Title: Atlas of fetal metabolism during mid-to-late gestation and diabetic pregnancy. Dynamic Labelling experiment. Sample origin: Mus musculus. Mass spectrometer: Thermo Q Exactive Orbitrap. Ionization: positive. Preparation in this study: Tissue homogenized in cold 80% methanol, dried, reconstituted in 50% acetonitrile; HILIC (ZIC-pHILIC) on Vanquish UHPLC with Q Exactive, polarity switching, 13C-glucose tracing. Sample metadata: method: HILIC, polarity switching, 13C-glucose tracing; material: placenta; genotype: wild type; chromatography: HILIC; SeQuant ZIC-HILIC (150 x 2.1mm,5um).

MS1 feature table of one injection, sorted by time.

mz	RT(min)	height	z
319.164	3.30	1.2e4	-
85.028	3.30	9.4e3	-
300.927	3.30	7.5e3	-
276.134	3.30	6.1e3	-
201.123	3.30	5.4e3	-
172.169	3.30	4.8e3	-
134.060	3.35	9.6e4	-
137.046	3.35	4.0e4	-
257.980	3.35	2.3e4	-
312.129	3.35	2.2e4	-
310.164	3.35	2.0e4	-
110.097	3.35	1.3e4	-
160.042	3.35	1.2e4	-
178.053	3.35	1.1e4	-
318.938	3.35	7.0e3	-
536.164	3.35	5.6e3	-
294.206	3.35	5.5e3	-
242.150	3.35	5.0e3	-
229.199	3.35	4.8e3	-
294.144	3.41	1.8e4	-
253.093	3.41	1.2e4	-
227.102	3.41	1.1e4	-
224.091	3.41	7.4e3	-
112.120	3.41	6.2e3	-
239.063	3.41	6.0e3	-
150.112	3.46	2.1e4	-
372.077	3.46	1.3e4	-
211.144	3.46	5.8e3	-
256.117	3.51	8.7e4	1
274.164	3.51	5.4e4	-
479.190	3.51	2.1e4	-
74.061	3.51	2.0e4	-
213.030	3.51	1.4e4	-
176.037	3.51	1.1e4	-
346.222	3.51	1.0e4	-
269.100	3.51	1.0e4	-
235.012	3.51	7.3e3	-
112.099	3.51	6.6e3	-
135.026	3.51	5.9e3	-
95.086	3.57	1.2e5	-
202.107	3.57	8.6e4	1
184.097	3.57	3.3e4	-
174.022	3.57	2.1e4	-
246.114	3.57	1.9e4	-
257.113	3.57	1.6e4	-
224.073	3.57	1.6e4	-
258.073	3.57	1.3e4	-
217.081	3.57	1.2e4	-
217.118	3.57	1.2e4	-
220.129	3.57	9.5e3	-
113.119	3.57	8.8e3	-
81.045	3.57	7.8e3	-
196.080	3.57	7.6e3	-
245.026	3.57	6.4e3	-
214.143	3.57	6.1e3	-
100.022	3.57	5.2e3	-
124.039	3.62	2.4e4	-
302.159	3.62	2.1e4	-
324.091	3.62	1.7e4	-
258.108	3.62	1.2e4	-
314.091	3.62	8.3e3	-
253.118	3.62	7.7e3	-
268.126	3.62	7.6e3	-
297.159	3.62	7.1e3	-
116.107	3.62	5.4e3	-
139.050	3.67	9.2e4	-
144.982	3.67	7.3e4	-
90.055	3.67	6.2e4	-
182.056	3.67	5.3e4	-
186.076	3.67	2.6e4	-
162.998	3.67	1.4e4	-
143.118	3.67	8.6e3	-
275.168	3.67	8.1e3	-
275.110	3.67	6.5e3	-
260.149	3.67	6.3e3	-
167.045	3.67	6.2e3	-
204.044	3.67	6.1e3	-
210.133	3.67	6.0e3	-
235.169	3.67	5.2e3	-
143.039	3.67	5.0e3	-
198.123	3.67	5.0e3	-
300.289	3.73	9.1e4	-
126.066	3.73	6.4e4	-
112.116	3.73	4.8e4	-
302.305	3.73	3.4e4	-
245.149	3.73	2.5e4	-
175.108	3.73	1.9e4	-
245.095	3.73	1.6e4	-
197.128	3.73	1.2e4	-
263.069	3.73	9.9e3	-
401.246	3.73	8.7e3	-
137.059	3.73	8.6e3	-
235.075	3.73	7.9e3	-
285.051	3.73	5.7e3	-
244.111	3.73	5.7e3	-
258.169	3.78	3.3e4	-
192.086	3.78	2.7e4	-
192.102	3.78	2.7e4	-
171.076	3.78	2.6e4	-
113.109	3.78	2.2e4	-
